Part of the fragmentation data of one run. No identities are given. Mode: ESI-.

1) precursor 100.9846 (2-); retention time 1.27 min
No.,M/Z,INTENSITY
1,56.9947,999
2,60.9921,486
3,80.8215,61
4,77.3436,59
5,70.7007,55
6,71.0322,51
7,107.8885,50
8,84.5401,49
9,77.3599,45
10,74.1008,45
11,116.1496,44
12,80.7313,44
13,84.4431,43
14,88.2888,39
15,77.3344,37
16,63.3232,36
17,71.0648,35

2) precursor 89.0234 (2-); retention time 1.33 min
No.,M/Z,INTENSITY
1,89.0235,999
2,71.0128,32
3,87.0082,16
4,86.3594,14
5,70.6943,11
6,91.7359,10
7,71.2385,9
8,102.2187,9
9,54.0032,8
10,67.4740,8
11,73.3573,8
12,72.9052,7

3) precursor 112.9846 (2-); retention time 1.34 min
No.,M/Z,INTENSITY
1,68.9947,999
2,112.9842,45

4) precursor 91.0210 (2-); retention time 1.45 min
No.,M/Z,INTENSITY
1,74.9897,999
2,93.0004,705
3,91.0212,178
4,59.9662,98
5,75.9612,47
6,59.0124,26

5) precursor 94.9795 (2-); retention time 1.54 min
No.,M/Z,INTENSITY
1,76.9690,999
2,94.9797,471

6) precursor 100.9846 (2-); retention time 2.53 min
No.,M/Z,INTENSITY
1,56.9947,999
2,60.9920,593
3,76.6269,85
4,96.2272,65
5,73.4682,63
6,77.9408,62
7,107.8841,62
8,73.4008,60
9,83.7457,58
10,80.2447,58
11,77.9456,55
12,83.8421,54
13,80.0427,53
14,76.6224,52
15,76.8188,50
16,77.7475,48
17,54.6744,47
18,76.5959,47
19,96.5368,47
20,50.2652,46
21,91.9056,46
22,83.9655,46

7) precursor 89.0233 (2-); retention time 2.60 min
No.,M/Z,INTENSITY
1,89.0235,999
2,77.0292,21
3,71.0125,20
4,80.4908,20
5,84.1916,19
6,107.8870,17
7,77.0144,17
8,87.0071,17
9,73.7860,16
10,70.7435,15
11,80.4062,14
12,101.8742,14
13,96.9645,13
14,70.7304,13
15,76.9501,13
16,84.1862,13
17,80.4858,12
18,84.1979,12
19,77.0028,12
20,73.7118,12
21,86.3703,12
22,92.4078,12

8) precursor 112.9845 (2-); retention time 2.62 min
No.,M/Z,INTENSITY
1,68.9947,999
2,112.9849,57

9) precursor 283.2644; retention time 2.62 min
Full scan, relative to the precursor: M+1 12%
No.,M/Z,INTENSITY
1,283.2648,999

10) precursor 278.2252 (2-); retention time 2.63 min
No.,M/Z,INTENSITY
1,278.2255,999
2,278.7272,79

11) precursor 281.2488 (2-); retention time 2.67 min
No.,M/Z,INTENSITY
1,281.2492,999

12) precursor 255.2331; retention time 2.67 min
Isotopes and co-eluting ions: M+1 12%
No.,M/Z,INTENSITY
1,255.2335,999

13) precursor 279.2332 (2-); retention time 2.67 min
No.,M/Z,INTENSITY
1,279.2332,999
2,279.7350,48

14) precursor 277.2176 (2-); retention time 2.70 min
No.,M/Z,INTENSITY
1,277.2178,999
2,277.7194,106

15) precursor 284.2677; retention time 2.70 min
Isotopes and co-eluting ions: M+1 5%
No.,M/Z,INTENSITY
1,284.2683,999

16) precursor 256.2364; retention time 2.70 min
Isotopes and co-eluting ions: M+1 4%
No.,M/Z,INTENSITY
1,256.2368,999

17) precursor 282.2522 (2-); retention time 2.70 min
No.,M/Z,INTENSITY
1,282.2526,999

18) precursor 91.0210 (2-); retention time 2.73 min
No.,M/Z,INTENSITY
1,74.9898,999
2,93.0004,681
3,91.0211,188
4,59.9662,97
5,75.9611,40

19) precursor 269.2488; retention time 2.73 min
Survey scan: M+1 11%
No.,M/Z,INTENSITY
1,269.2491,999

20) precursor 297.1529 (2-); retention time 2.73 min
No.,M/Z,INTENSITY
1,297.1537,999
2,183.0118,403
3,119.0494,67
4,79.9563,31
5,197.0282,16
6,170.0043,11

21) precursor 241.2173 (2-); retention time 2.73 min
No.,M/Z,INTENSITY
1,241.2177,999
2,79.9562,47
3,149.0603,12
4,229.0181,11
5,253.2169,9

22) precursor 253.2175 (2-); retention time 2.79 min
No.,M/Z,INTENSITY
1,253.2178,999
2,253.1836,50
3,253.6831,8

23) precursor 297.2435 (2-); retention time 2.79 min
No.,M/Z,INTENSITY
1,297.2437,999
2,183.0118,838
3,119.0493,134
4,79.9562,63
5,197.0276,47
6,170.0039,18

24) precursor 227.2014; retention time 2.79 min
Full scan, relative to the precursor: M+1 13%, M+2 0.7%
No.,M/Z,INTENSITY
1,227.2018,999
2,96.9594,8

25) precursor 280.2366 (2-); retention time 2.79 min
No.,M/Z,INTENSITY
1,280.2374,999
2,96.9588,10

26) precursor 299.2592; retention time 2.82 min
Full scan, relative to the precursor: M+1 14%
No.,M/Z,INTENSITY
1,299.2599,999
2,299.1547,24

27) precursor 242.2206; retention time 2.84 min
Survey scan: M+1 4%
No.,M/Z,INTENSITY
1,242.2211,999
2,242.1198,16

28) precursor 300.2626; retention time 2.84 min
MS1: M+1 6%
No.,M/Z,INTENSITY
1,300.2632,999
2,96.9591,52
3,79.9565,17
4,95.9511,6

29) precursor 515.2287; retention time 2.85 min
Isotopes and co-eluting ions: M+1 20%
No.,M/Z,INTENSITY
1,59.0128,999
2,515.2267,453
3,96.9591,225
4,167.1073,97
5,411.2183,82
6,455.2081,78
7,473.2193,41
8,243.1025,32
9,79.9562,30

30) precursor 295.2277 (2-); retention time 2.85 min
No.,M/Z,INTENSITY
1,295.2273,999
2,277.2177,129
3,195.1389,60
4,171.1019,46
5,96.9591,37
6,79.9561,20
7,237.0599,7
8,209.0279,7
9,223.0444,6
10,77.2602,6
11,155.7963,5
12,155.7832,5
13,86.3659,5

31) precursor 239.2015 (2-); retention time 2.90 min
No.,M/Z,INTENSITY
1,239.2009,999
2,96.9591,86
3,223.0272,22
4,195.1380,17
5,59.0125,15
6,95.9507,12
7,79.9559,12
8,184.4907,7
9,156.1636,5

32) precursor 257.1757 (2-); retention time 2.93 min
No.,M/Z,INTENSITY
1,83.0493,999
2,81.0335,210
3,257.1761,180
4,127.0393,50
5,145.0499,44
6,59.0126,25

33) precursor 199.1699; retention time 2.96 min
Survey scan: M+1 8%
No.,M/Z,INTENSITY
1,199.1703,999

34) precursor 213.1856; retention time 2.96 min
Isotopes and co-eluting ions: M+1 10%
No.,M/Z,INTENSITY
1,213.1860,999
2,107.8787,7
3,96.9592,7
4,155.9753,6
5,58.9363,6
6,73.9018,5
7,79.9562,5

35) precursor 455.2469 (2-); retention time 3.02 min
No.,M/Z,INTENSITY
1,455.2477,999
2,96.9592,776
3,211.0976,352
4,109.0650,216
5,243.1030,71
6,79.9564,52
7,167.1072,32
8,91.0544,29
9,297.1506,22
10,107.0493,21
11,59.0128,19

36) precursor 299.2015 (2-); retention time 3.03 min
No.,M/Z,INTENSITY
1,299.2036,999
2,96.9592,178

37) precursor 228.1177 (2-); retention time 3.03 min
No.,M/Z,INTENSITY
1,228.1208,999
2,98.9547,84
3,96.9592,72
4,130.0866,58
5,98.9630,18
6,315.1474,17
7,81.9520,7
8,79.9561,6
9,116.0705,5

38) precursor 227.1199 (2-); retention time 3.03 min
No.,M/Z,INTENSITY
1,227.1202,999
2,96.9591,166
3,313.1482,22
4,79.9563,16
5,95.9513,10
6,299.1327,7
7,357.2811,6

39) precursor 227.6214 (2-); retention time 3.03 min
No.,M/Z,INTENSITY
1,227.6219,999
2,96.9592,142
3,314.1524,15
4,79.9564,11
5,95.9513,9
6,313.1485,7
7,98.9550,7
8,358.2856,5

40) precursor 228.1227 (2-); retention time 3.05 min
No.,M/Z,INTENSITY
1,228.1208,999
2,98.9548,85
3,96.9591,74
4,130.0866,70
5,98.9630,18
6,315.1457,15
7,116.0711,7
8,79.9564,6
9,81.9520,6

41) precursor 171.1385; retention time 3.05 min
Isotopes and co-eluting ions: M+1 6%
No.,M/Z,INTENSITY
1,171.1387,999
2,80.0302,5

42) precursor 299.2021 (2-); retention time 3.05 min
No.,M/Z,INTENSITY
1,299.2035,999
2,96.9591,239

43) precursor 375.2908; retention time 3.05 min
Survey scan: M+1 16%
No.,M/Z,INTENSITY
1,375.2913,999

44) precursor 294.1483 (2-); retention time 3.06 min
No.,M/Z,INTENSITY
1,294.1483,999
2,255.1506,817
3,124.0759,539
4,287.1406,490
5,289.1564,405
6,257.1664,365
7,120.0809,192
8,420.2297,187
9,376.2399,131
10,245.1665,74
11,241.1348,59
12,95.0369,56
13,59.0128,53
14,215.1193,51
15,256.1546,51
16,464.2216,48
17,94.0652,41
18,240.1273,38
19,97.0156,36
20,166.0864,34
21,243.1504,33
22,253.1349,31

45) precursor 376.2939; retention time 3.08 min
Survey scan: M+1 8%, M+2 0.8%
No.,M/Z,INTENSITY
1,376.2946,999

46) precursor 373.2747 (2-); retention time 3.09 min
No.,M/Z,INTENSITY
1,373.2755,999
2,96.9587,9

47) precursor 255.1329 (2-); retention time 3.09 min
No.,M/Z,INTENSITY
1,255.1332,999
2,96.9592,229
3,79.9562,43
4,95.9512,39

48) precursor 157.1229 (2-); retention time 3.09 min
No.,M/Z,INTENSITY
1,157.1228,999
2,133.6400,11
3,77.1807,10
4,80.6501,9
5,107.8823,8
6,77.1054,8
7,77.9455,7
8,80.6885,7
9,77.1915,7
10,92.5960,7
11,84.4001,7
12,88.3738,7
13,133.6294,7
14,73.9642,7
15,77.2167,7
16,86.3648,6
17,84.2805,6
18,88.3295,6
19,84.2735,6
20,84.3313,6
21,73.9404,6
22,88.2319,6

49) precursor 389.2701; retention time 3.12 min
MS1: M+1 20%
No.,M/Z,INTENSITY
1,389.2707,999
2,69.0336,8

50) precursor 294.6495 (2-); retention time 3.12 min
No.,M/Z,INTENSITY
1,294.6498,999
2,124.0760,393
3,255.1507,347
4,256.1539,307
5,289.1564,241
6,287.1404,235
7,288.1438,225
8,290.1597,195
9,257.1663,187
10,258.1699,140
11,421.2338,128
12,120.0809,122
13,125.0791,77
14,377.2437,69
15,465.2219,44
16,121.0843,43
17,94.0650,42
18,376.2388,41
19,241.1328,39
20,246.1695,36
21,95.0365,35
22,420.2290,23

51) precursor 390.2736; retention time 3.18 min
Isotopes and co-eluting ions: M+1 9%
No.,M/Z,INTENSITY
1,390.2741,999

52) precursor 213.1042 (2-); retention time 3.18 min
No.,M/Z,INTENSITY
1,213.1044,999
2,96.9591,634
3,95.9513,547
4,367.1958,394
5,79.9563,353
6,382.2192,291
7,273.1172,282
8,287.1325,271
9,301.1483,198
10,219.0696,105
11,288.1393,85
12,300.1404,74
13,286.1251,72
14,233.0854,70
15,368.2000,49
16,383.2230,45
17,320.1282,43
18,299.1331,30
19,414.2098,28
20,285.1179,26
21,274.1221,24

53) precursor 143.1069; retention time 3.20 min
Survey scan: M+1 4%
No.,M/Z,INTENSITY
1,143.1071,999

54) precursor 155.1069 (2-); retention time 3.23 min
No.,M/Z,INTENSITY
1,155.1071,999
2,195.1390,328
3,127.0754,190
4,223.1711,179
5,71.0129,153
6,182.1306,131
7,209.1547,130
8,237.1858,98
9,181.1226,71
10,86.3683,39
11,141.0911,34
12,113.0601,31
13,134.1782,28
14,96.2292,27
15,211.1691,26
16,224.1737,25
17,87.7585,25
18,70.6066,24
19,59.9840,24
20,221.7963,24
21,146.1016,24
22,80.2801,23

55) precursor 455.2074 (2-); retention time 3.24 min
No.,M/Z,INTENSITY
1,96.9592,999
2,211.0975,422
3,109.0649,242
4,243.1028,79
5,79.9563,69
6,91.0543,35
7,107.0493,34
8,297.1513,26
9,167.1072,24
10,341.1379,23

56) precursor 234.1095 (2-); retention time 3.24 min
No.,M/Z,INTENSITY
1,234.1099,999
2,96.9591,186
3,79.9563,21
4,327.1281,17
5,164.0709,14
6,371.2610,13
7,95.9513,8
8,191.0379,7
9,188.1008,5

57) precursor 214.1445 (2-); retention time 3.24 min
No.,M/Z,INTENSITY
1,130.0865,999
2,214.1447,805
3,116.0708,121
4,170.1546,69
5,98.9546,39
6,96.9590,38
7,79.9560,27

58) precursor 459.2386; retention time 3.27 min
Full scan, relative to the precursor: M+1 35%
No.,M/Z,INTENSITY
1,459.2394,999
2,401.1987,49
3,96.9592,24
4,215.1287,15
5,59.0126,15
6,243.1023,12
7,383.1868,10
8,155.0704,5

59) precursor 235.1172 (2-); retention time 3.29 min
No.,M/Z,INTENSITY
1,235.1171,999
2,96.9591,158
3,79.9563,24
4,98.9550,17
5,329.1453,12
6,95.9514,9
7,220.1465,7

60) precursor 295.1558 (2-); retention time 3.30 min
No.,M/Z,INTENSITY
1,295.1562,999
2,124.0759,900
3,257.1663,750
4,289.1562,555
5,120.0810,279
6,422.2451,153
7,245.1659,118
8,466.2360,111
9,253.1710,103
10,95.0366,94
11,378.2553,83
12,287.1411,62
13,97.0160,56
14,164.0711,53
15,243.1509,49
16,213.1030,49
17,123.0680,49
18,94.0651,48
19,109.0525,46
20,297.1605,42
21,96.0806,42
22,166.0869,41

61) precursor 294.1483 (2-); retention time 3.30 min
No.,M/Z,INTENSITY
1,294.1481,999
2,255.1509,822
3,124.0760,668
4,287.1404,540
5,289.1559,430
6,257.1662,373
7,120.0812,211
8,245.1652,100
9,122.0599,80
10,243.1507,70
11,123.0677,68
12,94.0650,66
13,241.1353,62
14,95.0369,53
15,256.1542,36
16,300.3793,35
17,166.0867,32
18,138.0550,27
19,59.0128,27
20,97.0162,27
21,133.7318,27
22,109.0516,27

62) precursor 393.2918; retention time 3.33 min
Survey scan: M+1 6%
No.,M/Z,INTENSITY
1,393.2928,999
2,345.2734,5

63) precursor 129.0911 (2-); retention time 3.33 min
No.,M/Z,INTENSITY
1,129.0913,999

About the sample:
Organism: Homo sapiens
Acquired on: Thermo Q Exactive HF hybrid Orbitrap
Preparation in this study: Stool polar metabolite extraction at 10 mg/mL; HILIC (SeQuant ZIC-pHILIC) LC-MS/MS on Thermo Q Exactive HF with data-dependent acquisition.
Material: feces
Clinical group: peanut allergic
Sample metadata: allergic infant: Allergic 8 yrs; chromatography: HILIC; SeQuant ZIC-pHILIC (150 x 2.1 mm,5um)
Study: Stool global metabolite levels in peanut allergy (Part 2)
